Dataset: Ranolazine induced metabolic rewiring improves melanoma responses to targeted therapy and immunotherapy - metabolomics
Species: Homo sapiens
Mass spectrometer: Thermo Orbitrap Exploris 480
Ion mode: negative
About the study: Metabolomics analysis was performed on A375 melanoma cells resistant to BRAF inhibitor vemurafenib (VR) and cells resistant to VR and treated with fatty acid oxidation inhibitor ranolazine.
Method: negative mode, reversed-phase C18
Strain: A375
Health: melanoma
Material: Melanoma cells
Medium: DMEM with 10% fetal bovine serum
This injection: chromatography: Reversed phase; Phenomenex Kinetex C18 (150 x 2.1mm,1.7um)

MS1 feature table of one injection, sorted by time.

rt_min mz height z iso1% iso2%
1.90 343.159 5.8e4 - - -
1.90 139.076 5.7e4 - - -
1.90 272.187 5.3e4 - - -
1.90 223.064 5.0e4 - - -
1.90 315.145 6.4e5 1 18 -
1.90 313.129 4.5e5 1 17 -
1.90 299.113 3.7e5 1 22 -
1.90 73.030 1.7e5 - - -
1.90 297.134 1.6e5 - - -
1.90 135.045 1.4e5 - - -
1.90 225.077 1.2e5 - - -
1.90 341.179 9.3e4 - - -
1.90 235.098 7.8e4 - - -
1.90 559.276 7.3e4 - - -
1.90 349.187 5.7e4 - - -
1.90 360.065 5.6e4 - - -
1.91 165.041 1.9e5 - - -
1.91 223.125 6.4e4 - - -
1.91 347.047 6.3e4 - - -
1.91 122.025 5.5e4 - - -
1.91 83.050 5.2e4 - - -
1.91 213.056 1.3e5 - - -
1.91 339.145 1.0e5 - - -
1.91 225.062 6.7e4 - - -
1.91 365.182 6.4e4 - - -
1.91 434.203 5.5e4 - - -
1.92 102.957 2.0e5 - - -
1.92 283.137 1.0e5 - - -
1.92 433.244 7.2e4 - - -
1.92 283.119 6.6e5 1 16 -
1.92 534.984 2.4e5 - - -
1.92 129.976 2.3e5 - - -
1.92 361.150 2.2e5 1 22 -
1.92 506.989 1.7e5 - - -
1.92 316.948 1.5e5 - - -
1.92 371.207 1.4e5 - - -
1.92 168.003 9.5e4 - - -
1.92 369.155 9.2e4 - - -
1.92 489.234 6.8e4 - - -
1.92 104.954 6.5e4 - - -
